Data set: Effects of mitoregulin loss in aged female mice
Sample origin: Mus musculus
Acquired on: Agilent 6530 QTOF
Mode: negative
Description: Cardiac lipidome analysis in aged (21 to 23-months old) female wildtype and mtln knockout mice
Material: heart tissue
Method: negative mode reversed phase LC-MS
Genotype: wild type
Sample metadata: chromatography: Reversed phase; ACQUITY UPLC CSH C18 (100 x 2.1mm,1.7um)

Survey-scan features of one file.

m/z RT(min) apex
938.7 10.38 5.5e2
850.6 10.39 1.0e4
762.5 10.39 4.0e3
746.5 10.39 2.7e3
766.5 10.39 2.1e3
874.6 10.39 1.2e3
772.5 10.39 1.1e3
905.5 10.40 9.3e2
907.5 10.41 7.2e2
443.2 10.42 5.8e3
347.2 10.42 1.2e3
301.2 10.42 1.0e3
126.9 10.45 1.2e4
457.3 10.45 1.2e4
377.3 10.45 2.2e3
124.0 10.45 9.6e2
692.6 10.46 5.9e3
833.4 10.48 2.6e3
726.6 10.48 6.1e2
692.6 10.50 4.2e4
709.6 10.50 1.3e4
682.6 10.50 1.2e4
698.6 10.50 1.1e3
774.5 10.51 1.1e5
780.5 10.51 1.7e3
771.6 10.51 6.0e2
683.6 10.52 1.5e4
760.6 10.52 9.8e2
846.7 10.52 5.4e2
692.6 10.53 4.4e4
656.6 10.53 7.5e3
658.6 10.53 2.9e3
788.5 10.53 2.0e3
830.6 10.53 1.2e3
1007.7 10.53 7.4e2
938.6 10.53 6.4e2
878.6 10.54 1.3e4
790.5 10.54 1.2e4
850.6 10.54 1.1e4
854.6 10.54 3.3e3
804.6 10.54 2.0e3
914.7 10.54 1.3e3
802.6 10.54 1.3e3
832.6 10.54 1.1e3
778.6 10.54 1.1e3
831.6 10.54 1.0e3
834.6 10.54 7.9e2
876.6 10.54 7.4e2
856.7 10.56 6.7e3
861.7 10.56 2.2e3
826.6 10.56 1.8e3
800.6 10.56 7.4e2
748.5 10.57 1.2e5
666.6 10.57 1.1e5
734.6 10.58 1.7e3
873.7 10.67 1.4e3
668.6 10.83 6.0e2
750.5 10.85 1.7e3
747.5 10.86 2.8e3
665.6 10.86 9.8e2
794.6 10.91 2.4e3
788.5 10.91 2.1e3
712.6 10.93 7.6e2
672.6 10.96 8.2e2
762.5 10.97 4.4e4
680.6 10.97 2.9e4
697.6 10.97 2.6e3
670.6 10.97 2.1e3
748.6 10.97 7.8e2
1009.7 11.01 7.0e2
668.6 11.03 7.3e2
706.6 11.08 8.1e2
795.6 11.09 1.1e3
794.6 11.11 9.8e2
763.6 11.22 5.9e2
764.5 11.24 9.6e2
785.5 11.25 7.7e2
703.6 11.27 7.6e2
652.6 11.29 7.2e2
1592.0 11.33 8.1e2
776.5 11.35 5.5e4
694.6 11.35 4.2e4
711.6 11.35 2.9e3
684.6 11.36 2.3e3
686.6 11.36 9.6e2
762.6 11.37 6.3e2
802.6 11.47 1.0e3
843.6 11.59 1.4e3
778.6 11.60 2.6e3
696.6 11.61 9.7e2
1544.0 11.64 9.7e3
771.5 11.64 1.9e3
772.0 11.66 1.7e3
794.6 11.66 1.0e3
1565.9 11.66 6.5e2
795.6 11.70 6.8e2
708.6 11.73 1.1e3
779.6 11.76 6.2e2
1469.9 11.83 1.2e3
1445.9 11.83 6.2e2
